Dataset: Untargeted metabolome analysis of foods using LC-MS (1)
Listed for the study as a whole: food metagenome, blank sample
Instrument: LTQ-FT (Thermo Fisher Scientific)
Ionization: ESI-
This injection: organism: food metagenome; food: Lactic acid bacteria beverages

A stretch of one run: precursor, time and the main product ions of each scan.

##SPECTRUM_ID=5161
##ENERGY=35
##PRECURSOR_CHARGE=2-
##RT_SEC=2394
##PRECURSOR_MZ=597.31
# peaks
445.45 68
460.56 65
482.44 50
516.94 50
560.41 100
561.06 48
566.73 236
567.45 57
575.57 999
582.37 89
583.00 50
588.75 54

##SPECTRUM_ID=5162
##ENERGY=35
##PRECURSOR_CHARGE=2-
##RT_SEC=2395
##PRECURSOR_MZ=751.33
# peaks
617.48 385
626.29 524
627.04 273
635.14 128
663.65 140
672.47 210
678.58 183
687.38 506
688.09 312
728.12 423
734.18 205
737.11 999
737.92 136
743.11 710
830.53 198
831.43 219
1235.54 205
1236.53 135

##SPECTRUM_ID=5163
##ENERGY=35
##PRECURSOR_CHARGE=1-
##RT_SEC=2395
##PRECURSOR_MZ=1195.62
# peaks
947.47 139
977.51 287
978.54 108
1034.48 102
1121.60 200
1122.60 110
1133.52 210
1134.56 291
1135.68 109
1147.60 120
1148.65 151
1151.64 851
1152.70 466
1165.64 999
1166.63 556
1177.62 935
1178.57 938
1179.63 201

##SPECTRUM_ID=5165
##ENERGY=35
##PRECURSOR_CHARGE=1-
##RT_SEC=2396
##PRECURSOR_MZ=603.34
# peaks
315.31 46
481.44 42
516.38 149
543.42 143
555.38 72
573.39 999
585.38 195

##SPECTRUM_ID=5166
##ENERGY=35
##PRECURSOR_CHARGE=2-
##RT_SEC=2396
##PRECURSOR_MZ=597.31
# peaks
445.38 55
460.33 45
517.03 47
560.65 115
566.96 276
575.57 999
582.50 151
588.57 73

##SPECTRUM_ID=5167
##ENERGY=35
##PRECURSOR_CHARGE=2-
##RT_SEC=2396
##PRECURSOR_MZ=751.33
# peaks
617.52 394
626.30 507
626.99 221
635.04 188
663.58 126
669.51 99
672.42 200
673.39 135
678.67 167
687.55 682
728.12 449
734.10 256
737.11 999
743.14 647
830.42 197
831.36 241
1235.57 176
1236.50 112

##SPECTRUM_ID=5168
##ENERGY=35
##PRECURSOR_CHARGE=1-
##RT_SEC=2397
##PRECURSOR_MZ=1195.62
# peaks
767.48 93
947.59 109
977.59 296
1121.62 180
1122.69 96
1133.62 233
1134.62 306
1135.62 98
1147.64 151
1148.62 130
1151.68 842
1152.72 398
1160.54 110
1165.62 914
1166.66 444
1177.57 999
1178.61 950
1179.56 220

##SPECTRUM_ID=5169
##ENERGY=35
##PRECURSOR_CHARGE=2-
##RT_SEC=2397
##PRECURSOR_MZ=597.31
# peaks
445.45 90
460.44 59
482.47 54
560.65 144
566.76 148
567.56 83
575.57 999
576.48 72
582.56 146
588.72 128

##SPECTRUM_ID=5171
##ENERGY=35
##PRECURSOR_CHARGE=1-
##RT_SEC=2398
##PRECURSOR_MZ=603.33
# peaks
315.23 48
486.49 43
498.39 47
516.44 165
543.42 149
555.46 67
573.44 999
585.39 231

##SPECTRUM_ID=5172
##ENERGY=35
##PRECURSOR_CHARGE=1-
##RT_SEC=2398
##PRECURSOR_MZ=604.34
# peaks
315.22 54
486.44 42
498.41 47
516.38 171
517.34 41
543.42 126
555.40 77
573.41 999
574.46 307
585.39 227
586.36 75

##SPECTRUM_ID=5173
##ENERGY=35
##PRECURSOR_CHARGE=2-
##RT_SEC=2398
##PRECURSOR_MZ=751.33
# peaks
617.38 340
618.08 172
626.54 826
634.83 152
672.50 262
673.45 139
678.39 132
679.06 219
687.56 809
728.14 431
734.00 137
734.76 236
737.15 999
737.99 128
743.10 631
830.45 221
831.47 269
1235.56 212

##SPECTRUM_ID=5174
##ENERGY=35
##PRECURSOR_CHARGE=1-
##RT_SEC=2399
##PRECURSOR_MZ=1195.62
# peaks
947.56 125
977.60 296
978.50 104
1104.66 73
1121.61 212
1122.66 97
1133.57 187
1134.58 386
1135.66 114
1147.61 149
1148.55 158
1151.62 781
1152.63 428
1165.63 957
1166.62 419
1177.60 923
1178.63 999
1179.58 199

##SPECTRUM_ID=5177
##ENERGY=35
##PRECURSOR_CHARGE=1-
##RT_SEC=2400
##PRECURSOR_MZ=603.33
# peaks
315.32 51
486.39 46
516.36 182
543.47 135
555.40 83
573.39 999
585.37 208

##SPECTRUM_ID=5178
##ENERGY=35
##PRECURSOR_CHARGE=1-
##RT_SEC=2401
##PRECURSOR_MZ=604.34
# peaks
315.23 62
516.42 186
517.44 44
543.42 132
555.41 63
573.42 999
574.39 290
585.39 225
586.39 65

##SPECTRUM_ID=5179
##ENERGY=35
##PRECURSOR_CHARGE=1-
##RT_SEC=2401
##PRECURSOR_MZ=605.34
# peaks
316.24 43
517.41 159
544.44 115
556.30 67
574.34 999
575.48 209
586.36 207
587.47 43

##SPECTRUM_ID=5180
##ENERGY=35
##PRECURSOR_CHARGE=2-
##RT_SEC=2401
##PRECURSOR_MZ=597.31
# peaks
445.44 63
460.48 51
467.45 52
482.37 40
517.05 42
560.64 87
566.78 143
567.55 95
575.62 999
576.47 74
582.63 124
588.66 98

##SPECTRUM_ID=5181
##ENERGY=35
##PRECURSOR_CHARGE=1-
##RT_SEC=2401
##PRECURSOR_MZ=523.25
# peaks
197.13 53
221.02 44
240.51 42
241.22 999
263.12 89
269.08 88
380.27 63
382.19 61
392.16 139
461.42 163
505.23 933
506.22 81

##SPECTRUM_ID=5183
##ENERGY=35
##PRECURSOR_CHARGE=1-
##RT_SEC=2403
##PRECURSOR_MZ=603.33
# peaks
315.24 59
498.38 41
516.40 175
517.49 40
543.38 116
544.46 46
555.42 83
573.41 999
574.38 293
585.40 220
586.39 67

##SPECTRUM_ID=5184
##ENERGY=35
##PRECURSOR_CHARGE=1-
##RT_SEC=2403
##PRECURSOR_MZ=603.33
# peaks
316.29 42
499.35 41
517.44 147
544.48 120
556.42 58
574.38 999
575.48 192
586.38 222
587.45 43

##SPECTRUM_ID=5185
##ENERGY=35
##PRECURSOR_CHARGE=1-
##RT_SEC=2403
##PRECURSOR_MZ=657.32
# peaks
266.13 175
413.27 105
487.44 48
528.35 789
585.44 41
595.36 49
597.42 122
613.56 126
615.67 47
627.31 999
634.32 52
639.48 329
640.48 120

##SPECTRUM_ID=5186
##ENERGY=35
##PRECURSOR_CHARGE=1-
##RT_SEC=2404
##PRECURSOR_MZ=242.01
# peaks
162.00 999

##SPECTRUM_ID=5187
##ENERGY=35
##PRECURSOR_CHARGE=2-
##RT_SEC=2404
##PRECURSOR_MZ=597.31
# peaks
445.57 49
460.32 60
482.54 49
560.54 104
566.94 215
575.60 999
576.52 94
582.54 114
588.80 125

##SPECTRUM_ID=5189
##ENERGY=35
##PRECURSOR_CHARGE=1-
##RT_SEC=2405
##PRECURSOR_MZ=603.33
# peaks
316.28 42
517.28 196
544.40 131
556.41 55
574.38 999
575.51 183
586.40 227
587.47 44

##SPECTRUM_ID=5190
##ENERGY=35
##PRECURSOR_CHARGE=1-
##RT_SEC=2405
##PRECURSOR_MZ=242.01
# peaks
162.00 999

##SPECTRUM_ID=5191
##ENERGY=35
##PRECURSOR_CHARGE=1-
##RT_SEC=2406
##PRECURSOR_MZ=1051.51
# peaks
664.39 70
694.46 240
793.67 150
805.56 48
823.48 999
824.58 156
904.55 93
922.55 235
935.52 79
953.45 171
1021.57 115
1033.64 97

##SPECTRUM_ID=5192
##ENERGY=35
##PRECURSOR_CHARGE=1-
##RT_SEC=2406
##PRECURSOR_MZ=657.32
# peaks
266.14 48
358.28 57
413.29 122
487.38 112
492.24 63
528.41 617
595.78 69
597.48 104
617.72 46
627.24 999
639.35 356
640.45 190
648.12 56

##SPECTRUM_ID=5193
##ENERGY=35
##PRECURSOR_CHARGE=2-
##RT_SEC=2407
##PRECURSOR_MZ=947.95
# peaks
848.42 92
857.43 143
907.96 109
916.90 81
929.97 999

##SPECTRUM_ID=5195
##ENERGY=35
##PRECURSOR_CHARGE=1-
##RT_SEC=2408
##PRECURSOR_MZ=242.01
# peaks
162.00 999

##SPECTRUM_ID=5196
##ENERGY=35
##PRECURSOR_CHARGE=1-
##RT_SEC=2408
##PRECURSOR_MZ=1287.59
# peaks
596.33 68
614.49 57
938.50 83
957.52 94
982.46 40
1008.45 214
1026.58 109
1154.52 57
1155.58 90
1172.54 111
1251.55 169
1252.52 53
1269.52 999
1270.57 289

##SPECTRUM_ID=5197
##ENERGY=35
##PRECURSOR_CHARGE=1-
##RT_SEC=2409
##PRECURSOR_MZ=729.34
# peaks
363.33 93
550.34 41
699.41 999
711.37 264

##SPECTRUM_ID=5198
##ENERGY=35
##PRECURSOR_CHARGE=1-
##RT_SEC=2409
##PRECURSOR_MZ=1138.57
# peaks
755.43 55
773.48 150
1006.12 54
1006.76 51
1023.63 999
1056.80 101
1120.56 324

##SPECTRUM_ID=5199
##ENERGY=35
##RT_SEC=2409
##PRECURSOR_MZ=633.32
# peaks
532.28 46
589.39 999

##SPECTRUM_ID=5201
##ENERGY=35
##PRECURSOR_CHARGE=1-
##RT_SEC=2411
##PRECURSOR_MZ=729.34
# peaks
363.28 117
550.41 50
699.43 999
711.40 268

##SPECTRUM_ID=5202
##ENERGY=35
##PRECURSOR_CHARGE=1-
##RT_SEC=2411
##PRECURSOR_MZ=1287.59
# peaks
596.38 70
614.36 53
938.61 63
957.53 65
1008.48 139
1026.47 84
1154.52 102
1155.38 92
1172.68 105
1233.48 44
1251.54 121
1252.56 47
1269.52 999
1270.57 301

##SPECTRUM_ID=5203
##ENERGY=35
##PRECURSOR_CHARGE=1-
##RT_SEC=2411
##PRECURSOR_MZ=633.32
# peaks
532.43 66
589.36 999

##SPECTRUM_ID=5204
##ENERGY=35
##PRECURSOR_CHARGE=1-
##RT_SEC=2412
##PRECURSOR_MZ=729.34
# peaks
363.28 115
364.30 48
699.41 999
700.42 444
711.39 237
712.46 106

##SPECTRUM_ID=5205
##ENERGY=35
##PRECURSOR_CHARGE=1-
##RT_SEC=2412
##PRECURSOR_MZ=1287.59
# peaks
596.36 95
614.45 43
938.44 118
939.46 100
957.54 75
1008.41 128
1009.41 140
1155.52 168
1156.41 106
1172.39 72
1173.63 111
1240.64 45
1251.44 142
1252.53 144
1253.37 54
1269.55 645
1270.51 999
1271.65 256

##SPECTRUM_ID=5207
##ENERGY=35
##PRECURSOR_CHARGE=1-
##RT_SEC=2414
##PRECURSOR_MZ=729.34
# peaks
363.27 116
699.38 999
711.42 265

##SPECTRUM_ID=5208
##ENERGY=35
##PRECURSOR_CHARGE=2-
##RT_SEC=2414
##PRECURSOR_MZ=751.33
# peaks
602.08 187
617.13 770
626.09 968
634.50 220
669.26 192
672.27 491
678.30 460
687.17 942
727.82 920
733.32 348
733.92 669
736.38 999
737.03 461
742.36 247
743.00 252
830.55 548
831.37 225
1234.59 362

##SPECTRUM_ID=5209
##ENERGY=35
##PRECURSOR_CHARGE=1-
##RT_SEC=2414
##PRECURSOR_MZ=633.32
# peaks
532.31 58
589.36 999

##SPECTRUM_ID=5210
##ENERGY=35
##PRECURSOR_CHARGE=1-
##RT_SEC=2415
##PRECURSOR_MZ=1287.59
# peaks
596.39 73
614.41 81
920.39 52
938.40 138
957.58 98
982.60 52
1008.54 176
1026.33 74
1154.75 94
1155.52 64
1172.58 109
1205.78 42
1251.56 174
1257.43 49
1269.55 999
1270.47 312

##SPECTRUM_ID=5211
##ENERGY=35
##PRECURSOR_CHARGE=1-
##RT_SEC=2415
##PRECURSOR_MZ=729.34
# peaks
363.31 139
364.25 44
699.42 999
700.42 399
711.40 249
712.43 99

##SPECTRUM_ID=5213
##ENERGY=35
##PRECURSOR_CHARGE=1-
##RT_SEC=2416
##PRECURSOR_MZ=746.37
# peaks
290.30 63
306.28 81
324.24 84
326.26 205
437.27 634
455.46 130
571.40 85
615.38 999
728.07 153
729.52 65

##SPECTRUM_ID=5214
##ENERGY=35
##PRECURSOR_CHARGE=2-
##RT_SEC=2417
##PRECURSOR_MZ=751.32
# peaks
617.47 357
626.07 373
627.05 79
634.62 91
663.24 87
672.36 267
678.51 246
687.15 273
728.02 343
733.99 999
736.77 295
742.88 734
813.38 98
830.55 116
831.40 120
1217.42 78
1234.42 84
1235.39 85

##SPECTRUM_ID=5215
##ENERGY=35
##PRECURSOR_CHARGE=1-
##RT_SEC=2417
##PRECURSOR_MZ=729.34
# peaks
363.25 148
364.32 41
550.43 50
699.40 999
700.42 474
711.36 241
712.44 125

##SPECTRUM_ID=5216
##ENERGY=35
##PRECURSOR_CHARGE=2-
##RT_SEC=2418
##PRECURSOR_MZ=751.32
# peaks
617.21 434
626.07 375
634.70 153
663.32 168
672.21 353
678.29 509
686.98 346
718.86 89
720.43 114
727.74 533
733.83 999
736.52 669
742.72 299
813.36 188
830.53 280
1217.49 131
1234.35 153
1235.48 124

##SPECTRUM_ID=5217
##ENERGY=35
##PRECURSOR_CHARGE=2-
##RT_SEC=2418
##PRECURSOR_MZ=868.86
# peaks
616.94 93
650.02 43
657.96 40
658.90 102
667.02 63
673.70 55
679.94 114
688.89 657
706.95 49
748.94 42
756.80 77
769.83 73
778.86 999
850.53 51
1234.51 71

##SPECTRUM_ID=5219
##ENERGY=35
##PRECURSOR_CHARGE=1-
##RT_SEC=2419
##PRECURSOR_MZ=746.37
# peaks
238.07 40
290.13 118
306.30 57
324.27 70
326.23 188
437.31 859
455.39 188
571.49 97
615.37 999
728.53 82
729.50 57

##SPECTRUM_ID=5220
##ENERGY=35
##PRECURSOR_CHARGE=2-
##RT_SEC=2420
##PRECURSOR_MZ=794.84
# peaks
616.91 88
625.79 226
678.18 172
706.56 195
712.61 102
715.44 178
716.07 84
721.64 391
730.56 999
759.44 172
765.01 89
771.09 504
777.23 285
779.91 679
780.53 413
786.03 183
830.43 246
1234.56 125

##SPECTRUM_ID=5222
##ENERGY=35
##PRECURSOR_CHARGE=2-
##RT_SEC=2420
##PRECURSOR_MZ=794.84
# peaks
626.13 209
634.58 126
678.05 158
706.37 88
707.03 132
715.43 131
716.10 89
721.70 251
730.67 858
731.56 97
759.34 171
771.27 527
776.93 103
777.59 199
780.13 999
786.09 237
830.46 163
1234.62 105

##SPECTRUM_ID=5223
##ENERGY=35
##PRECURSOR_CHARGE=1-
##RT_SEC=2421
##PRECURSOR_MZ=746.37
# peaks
238.15 75
290.12 202
291.15 50
306.17 84
324.22 94
326.33 261
327.34 69
437.33 912
438.39 305
455.35 224
456.37 60
571.33 154
572.44 50
615.33 999
616.46 453
728.34 98
729.33 143
730.52 72

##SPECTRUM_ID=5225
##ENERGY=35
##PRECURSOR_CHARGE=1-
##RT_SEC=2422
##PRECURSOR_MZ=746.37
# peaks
238.15 58
290.23 127
306.22 66
324.27 77
326.26 190
437.31 785
455.37 144
571.50 112
615.40 999
684.48 44
728.46 88
729.50 49

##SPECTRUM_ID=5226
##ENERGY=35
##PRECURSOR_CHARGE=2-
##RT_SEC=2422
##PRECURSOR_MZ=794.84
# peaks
617.08 74
625.96 229
629.71 57
634.38 58
706.66 148
715.64 167
721.66 294
730.64 766
759.39 158
765.25 67
771.12 471
777.24 269
780.14 999
786.00 102
830.42 166
831.36 55
1234.50 108
1252.58 55

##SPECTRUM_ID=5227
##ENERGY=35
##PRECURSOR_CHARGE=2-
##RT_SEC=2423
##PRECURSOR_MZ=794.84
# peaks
625.79 205
626.43 99
634.54 160
678.03 127
706.39 110
712.61 114
715.56 223
721.60 289
722.41 106
730.64 999
759.37 186
771.20 475
777.21 144
780.12 908
780.98 195
786.15 243
830.44 204
1234.51 111

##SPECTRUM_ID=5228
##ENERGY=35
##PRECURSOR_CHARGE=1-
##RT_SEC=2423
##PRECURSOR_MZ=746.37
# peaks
238.19 76
290.21 127
306.06 84
324.34 77
326.25 273
327.32 40
437.34 887
438.33 227
455.38 179
571.35 101
572.42 56
615.37 999
616.34 320
728.38 78
729.38 107

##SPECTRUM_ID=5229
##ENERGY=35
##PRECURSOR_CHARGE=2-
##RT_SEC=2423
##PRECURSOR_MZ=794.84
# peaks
626.10 217
634.67 121
678.12 131
706.65 147
715.66 136
721.67 259
730.46 612
731.10 470
759.35 142
771.20 484
771.99 92
776.97 92
777.67 175
780.12 999
781.01 202
786.11 365
830.38 197
1234.63 91

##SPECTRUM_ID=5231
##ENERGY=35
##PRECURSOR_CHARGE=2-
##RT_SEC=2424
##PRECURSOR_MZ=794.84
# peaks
616.98 78
625.87 121
634.69 136
677.92 116
706.58 209
712.67 87
715.61 202
721.43 177
722.07 141
730.45 587
731.06 240
759.42 144
771.14 585
777.17 226
780.05 999
785.97 80
830.43 198
1234.56 106

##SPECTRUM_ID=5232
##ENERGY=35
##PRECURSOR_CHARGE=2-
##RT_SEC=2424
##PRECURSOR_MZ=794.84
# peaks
625.97 230
634.59 105
678.22 196
706.62 183
712.59 80
715.66 155
721.65 326
730.64 872
731.50 102
759.39 145
771.28 546
777.26 234
780.12 999
780.99 150
786.07 233
830.44 195
1234.52 108
1235.44 75

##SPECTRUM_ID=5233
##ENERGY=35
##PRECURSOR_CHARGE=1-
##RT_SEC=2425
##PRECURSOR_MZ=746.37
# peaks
238.19 103
290.16 140
291.14 48
306.24 95
324.27 74
326.33 264
437.28 859
438.35 276
455.33 165
456.47 51
571.39 103
572.50 59
615.37 999
616.39 486
728.37 70
729.41 77
730.35 46

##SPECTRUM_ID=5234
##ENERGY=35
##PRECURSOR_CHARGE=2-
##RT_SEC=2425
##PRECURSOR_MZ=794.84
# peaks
626.25 299
634.57 107
678.10 128
706.62 209
712.69 138
715.68 178
721.75 301
730.66 870
731.45 120
759.35 165
771.16 500
772.07 122
777.22 184
780.15 999
781.13 137
786.10 403
830.40 224
1234.54 107
